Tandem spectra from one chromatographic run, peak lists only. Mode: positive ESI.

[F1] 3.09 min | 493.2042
# Tall [>33%]
194.0932, 223.1169, 279.0980
# Medium [8-33%]
195.0957, 215.1116, 229.1260, 269.1149, 280.1025, 348.1486, 349.1537, 376.1389, 447.2036, 493.2081
# Short [<8%]
124.0591, 138.0374, 152.0512, 154.1020, 224.1170, 251.1070, 377.1388, 448.2043, 475.1979

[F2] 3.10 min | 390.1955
# Tall [>33%]
132.0654, 188.1224, 273.1292, 277.1233, 390.1941
# Medium [8-33%]
86.0863, 120.0671, 189.1247, 231.1247, 245.1379, 278.1272
# Short [<8%]
119.0587, 130.0496, 274.1314

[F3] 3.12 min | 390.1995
# Tall [>33%]
132.0666, 188.1241, 277.1266, 390.1996
# Medium [8-33%]
120.0685, 189.1279, 245.1385, 273.1319, 278.1320
# Short [<8%]
86.0877, 105.0583, 130.0517, 133.0701, 231.1253, 274.1378

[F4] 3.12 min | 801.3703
# Tall [>33%]
360.1550
# Medium [8-33%]
263.1127, 361.1582, 638.2860
# Short [<8%]
126.0422, 195.0936, 197.1095, 229.1287, 264.1152, 308.1638, 362.1622, 409.2043

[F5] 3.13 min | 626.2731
# Tall [>33%]
178.0451, 183.1329, 206.0379, 211.1257, 273.1105, 301.1029, 326.1784, 398.1471
# Medium [8-33%]
116.0600, 160.0363, 188.0291, 274.1134, 327.1815, 399.1508, 511.2220
# Short [<8%]
179.0475, 184.1359, 207.0405, 212.1275, 229.1341, 302.1062, 483.2288, 512.2238

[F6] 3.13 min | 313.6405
# Tall [>33%]
116.0601, 178.0450, 206.0379, 273.1100, 301.1043
# Medium [8-33%]
86.0888, 160.0366, 188.0286, 274.1129
# Short [<8%]
117.0620, 122.0843, 179.0474, 183.1330, 217.0547, 231.0659, 255.0985, 302.1064

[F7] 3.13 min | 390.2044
# Tall [>33%]
188.1263, 277.1291, 390.2029
# Medium [8-33%]
86.0878, 120.0696, 132.0675, 189.1306, 245.1422, 246.1473, 273.1347, 274.1388, 278.1313
# Short [<8%]
105.0628, 115.0449, 115.0793, 133.0723, 159.0948, 182.0683, 188.0555, 232.0749, 233.1094, 244.1088

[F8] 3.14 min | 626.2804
# Tall [>33%]
178.0468, 183.1352, 206.0397, 211.1277, 273.1133, 301.1061, 326.1819, 398.1513
# Medium [8-33%]
116.0611, 160.0381, 188.0308, 212.1305, 274.1165, 302.1093, 327.1847, 399.1539, 511.2264
# Short [<8%]
179.0505, 207.0430, 229.1360, 483.2352, 512.2306

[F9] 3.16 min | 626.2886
# Tall [>33%]
178.0495, 183.1373, 206.0426, 211.1301, 273.1165, 301.1099, 326.1862, 398.1565
# Medium [8-33%]
116.0623, 160.0398, 188.0323, 229.1396, 274.1199, 302.1150, 327.1885, 399.1595, 511.2338
# Short [<8%]
179.0517, 184.1391, 207.0455, 212.1346, 483.2392, 512.2325

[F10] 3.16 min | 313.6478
# Tall [>33%]
116.0630, 178.0494, 206.0425, 273.1170, 301.1112
# Medium [8-33%]
86.0901, 160.0387, 179.0532, 183.1385, 207.0434, 274.1210
# Short [<8%]
120.0729, 188.0336, 205.0555, 302.1132

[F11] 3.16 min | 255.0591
# Tall [>33%]
181.0637, 227.0667, 255.0589
# Medium [8-33%]
154.0553, 209.0578, 228.0723, 237.0473
# Short [<8%]
146.0519, 155.0493, 179.0520, 182.0702, 185.0526

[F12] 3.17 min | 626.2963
# Tall [>33%]
178.0514, 183.1391, 206.0446, 211.1327, 273.1198, 301.1132, 326.1897, 398.1607
# Medium [8-33%]
116.0647, 160.0412, 188.0343, 229.1424, 274.1230, 327.1931, 399.1638, 511.2391
# Short [<8%]
179.0544, 207.0468, 212.1350, 302.1165, 512.2439

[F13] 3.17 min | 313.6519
# Tall [>33%]
116.0639, 178.0526, 206.0450, 273.1216, 301.1144
# Medium [8-33%]
86.0918, 120.0722, 160.0410, 188.0349, 274.1207, 302.1137
# Short [<8%]
129.0947, 132.0509, 135.0811, 179.0555, 183.1392, 184.1422, 207.0498, 217.0613, 231.0741, 275.1232

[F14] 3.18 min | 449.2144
# Tall [>33%]
179.1073, 215.1280, 235.0939
# Medium [8-33%]
123.0491, 169.1251, 180.1108, 207.1030
# Short [<8%]
116.0642, 120.0748, 137.0995, 144.0734, 188.0597, 216.1329, 236.0950, 332.1359, 447.2256, 447.2564

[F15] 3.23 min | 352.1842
# Tall [>33%]
179.1168, 235.1064, 352.1857
# Medium [8-33%]
180.1202
# Short [<8%]
123.0546, 194.1178, 207.1092, 236.1081

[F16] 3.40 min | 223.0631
# Tall [>33%]
133.0126, 133.0544, 151.0258, 191.0008, 207.0315
# Medium [8-33%]
109.0593, 118.9986, 137.0045, 167.1185, 180.0757, 185.0026, 185.9342, 196.9736, 206.0966, 209.0073, 210.0155, 216.9672

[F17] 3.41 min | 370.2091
# Tall [>33%]
178.0605, 206.0559, 229.1544, 273.1340, 301.1290
# Medium [8-33%]
86.0951, 183.1467, 274.1372, 302.1324
# Short [<8%]
179.0607, 211.1435, 230.1574

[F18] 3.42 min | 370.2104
# Tall [>33%]
178.0610, 229.1540, 273.1349, 301.1293
# Medium [8-33%]
86.0967, 160.0497, 183.1505, 206.0566, 211.1456, 230.1604, 274.1390, 302.1347
# Short [<8%]
207.0555, 242.1394

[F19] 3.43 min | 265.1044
# Tall [>33%]
265.1042
# Medium [8-33%]
83.0577, 86.0975, 98.9780, 115.1109, 120.0820, 125.1062, 130.0648, 142.1315, 169.0949, 178.1207, 189.0629, 192.1166, 196.1351, 218.0856, 223.1929, 240.8812, 244.0478
# Short [<8%]
117.9960, 126.0041, 126.0560, 145.0821, 149.0936, 177.0673, 192.0123, 207.0542, 207.1451, 249.1204

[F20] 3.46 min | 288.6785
# Tall [>33%]
110.0702, 116.0700, 251.1532
# Medium [8-33%]
84.0837, 86.0980, 123.1188, 130.0540, 138.0727, 139.0074, 144.0758, 161.1117, 173.0674, 178.1346, 185.0732, 193.0269, 196.0227, 209.8943, 213.0712, 217.0993, 223.1559, 232.0701, 235.1792, 249.1124, 252.1561, 258.1119, 260.1234, 268.2226, 282.0306

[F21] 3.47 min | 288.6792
# Tall [>33%]
110.0699, 116.0720, 223.1586, 251.1499
# Medium [8-33%]
93.0427, 94.0786, 110.0319, 115.9466, 118.9435, 130.0671, 132.0785, 134.0320, 148.1117, 149.0750, 161.1171, 162.0986, 164.1085, 166.0961, 168.9713, 178.1382, 184.1237, 187.0202, 196.0341, 203.0883, 211.1434, 217.1557, 225.0426, 244.1180

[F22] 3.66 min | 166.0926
# Tall [>33%]
84.9597, 120.0823, 124.0858, 166.0949
# Medium [8-33%]
95.0810, 98.0528, 121.0623, 121.0798, 122.0705, 125.0819, 126.9206, 131.1046, 134.0782, 135.0869, 135.1039, 136.1003, 139.1215, 140.1269, 147.0881, 149.1007, 149.9362, 150.0525, 151.0305, 160.0266, 161.9958

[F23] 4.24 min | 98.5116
# Tall [>33%]
87.0043, 96.0095
# Medium [8-33%]
81.9613, 88.0046, 90.9496

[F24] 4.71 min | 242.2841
# Tall [>33%]
242.2805
# Medium [8-33%]
123.1141, 197.1258, 208.9235
# Short [<8%]
83.0835, 112.9589, 131.0560, 152.0176, 161.9718, 191.1106, 196.8873, 202.8405, 225.0930, 227.0919

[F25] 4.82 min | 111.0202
# Tall [>33%]
97.0082, 98.0090, 106.0145
# Medium [8-33%]
87.0021, 88.0046, 96.0095, 99.0092, 107.0120, 109.0186
# Short [<8%]
84.9956, 88.0248, 88.9959, 100.0318, 101.0072, 108.0178

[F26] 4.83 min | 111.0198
# Tall [>33%]
97.0094, 106.0148
# Medium [8-33%]
79.9964, 87.0040, 88.0023, 89.0018, 96.0081, 107.0136
# Short [<8%]
88.0250, 96.9044, 98.0071, 109.0161

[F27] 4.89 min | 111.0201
# Tall [>33%]
88.0048, 97.0091, 106.0130
# Medium [8-33%]
87.0055, 89.0011, 98.0110, 107.0133
# Short [<8%]
94.0675, 98.9622, 99.0107, 102.9558

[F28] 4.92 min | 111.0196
# Tall [>33%]
97.0087
# Medium [8-33%]
78.9983, 87.0042, 88.0043, 96.0077, 106.0131
# Short [<8%]
84.9909, 86.9898, 89.0021, 98.0081, 107.0112, 111.0186

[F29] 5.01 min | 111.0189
# Tall [>33%]
97.0088, 106.0138
# Medium [8-33%]
87.0027, 88.0043, 96.0062, 107.0144
# Short [<8%]
87.0169

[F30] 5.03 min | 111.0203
# Tall [>33%]
97.0091, 106.0148
# Medium [8-33%]
88.0027, 96.0079, 98.0066, 107.0141
# Short [<8%]
87.0017, 97.0307

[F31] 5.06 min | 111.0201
# Tall [>33%]
97.0080, 106.0134
# Medium [8-33%]
87.0049, 88.0044, 98.0061, 107.0145
# Short [<8%]
88.0214, 89.0020, 96.0115, 96.9089, 104.0045

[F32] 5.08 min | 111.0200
# Tall [>33%]
88.0055, 106.0137
# Medium [8-33%]
87.0004, 96.0081, 97.0073, 98.0070, 107.0108
# Short [<8%]
78.9989, 99.0142, 99.9279, 102.0116, 109.0195

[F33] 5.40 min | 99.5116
# Tall [>33%]
88.0035, 97.0093
# Medium [8-33%]
79.0209, 92.9483, 96.9087, 97.0270

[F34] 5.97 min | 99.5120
# Tall [>33%]
88.0024, 97.0092
# Medium [8-33%]
88.0221, 96.0086, 97.9917

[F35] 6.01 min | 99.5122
# Tall [>33%]
97.0081
# Medium [8-33%]
88.0053, 89.0015, 97.0286, 98.0089

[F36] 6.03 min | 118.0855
# Tall [>33%]
118.0842
# Medium [8-33%]
76.9349, 114.9708
# Short [<8%]
77.0040, 78.9373, 94.9440, 97.0265, 110.9578

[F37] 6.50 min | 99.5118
# Tall [>33%]
88.0040, 97.0087
# Medium [8-33%]
97.0299, 98.0074
# Short [<8%]
88.1116, 92.9486

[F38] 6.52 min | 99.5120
# Tall [>33%]
97.0099, 98.0070
# Medium [8-33%]
74.9370, 88.0055
# Short [<8%]
76.9342, 79.0166

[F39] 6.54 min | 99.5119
# Tall [>33%]
97.0099
# Medium [8-33%]
88.0009
# Short [<8%]
98.0053

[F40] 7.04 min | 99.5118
# Tall [>33%]
97.0091
# Medium [8-33%]
88.0062, 98.0061
# Short [<8%]
74.9391

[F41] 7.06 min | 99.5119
# Tall [>33%]
88.0029, 97.0088
# Medium [8-33%]
98.0077
# Short [<8%]
90.8684

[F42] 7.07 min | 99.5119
# Tall [>33%]
97.0092
# Medium [8-33%]
88.0020, 98.0051
# Short [<8%]
74.9331, 83.0502, 90.0037

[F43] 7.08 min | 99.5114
# Tall [>33%]
97.0087
# Medium [8-33%]
88.0033
# Short [<8%]
76.9316, 78.9971, 88.0533, 89.0000, 90.0000, 97.9953

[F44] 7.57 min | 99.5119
# Tall [>33%]
97.0105
# Medium [8-33%]
88.0029

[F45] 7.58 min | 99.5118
# Tall [>33%]
97.0088
# Medium [8-33%]
79.0015, 88.0027, 88.9988

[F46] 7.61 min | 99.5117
# Tall [>33%]
88.0024, 97.0090
# Medium [8-33%]
78.9993, 82.0659, 98.0056

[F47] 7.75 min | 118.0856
# Tall [>33%]
118.0844
# Short [<8%]
76.9275, 78.9277, 94.9443, 97.0106

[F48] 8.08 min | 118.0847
# Tall [>33%]
118.0841
# Medium [8-33%]
117.9596, 118.0666, 118.1240
# Short [<8%]
117.1072

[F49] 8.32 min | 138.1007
# Tall [>33%]
138.1007
# Medium [8-33%]
96.0663, 120.0548
# Short [<8%]
121.0752, 123.0565, 133.9762, 134.9858

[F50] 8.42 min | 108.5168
# Tall [>33%]
92.0497, 106.0146

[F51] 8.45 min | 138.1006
# Tall [>33%]
138.1012
# Medium [8-33%]
83.0579, 96.9282, 121.0712
# Short [<8%]
97.0759, 123.0908

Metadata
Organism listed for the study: Escherichia coli
Acquired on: maXis 4G
Preparation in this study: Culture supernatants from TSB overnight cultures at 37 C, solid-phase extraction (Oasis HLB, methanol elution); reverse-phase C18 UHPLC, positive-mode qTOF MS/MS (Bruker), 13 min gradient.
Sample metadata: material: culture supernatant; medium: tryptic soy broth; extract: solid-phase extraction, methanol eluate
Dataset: AMG Bloom Attack
Keywords: bacteria, cultures, bloom
Accession: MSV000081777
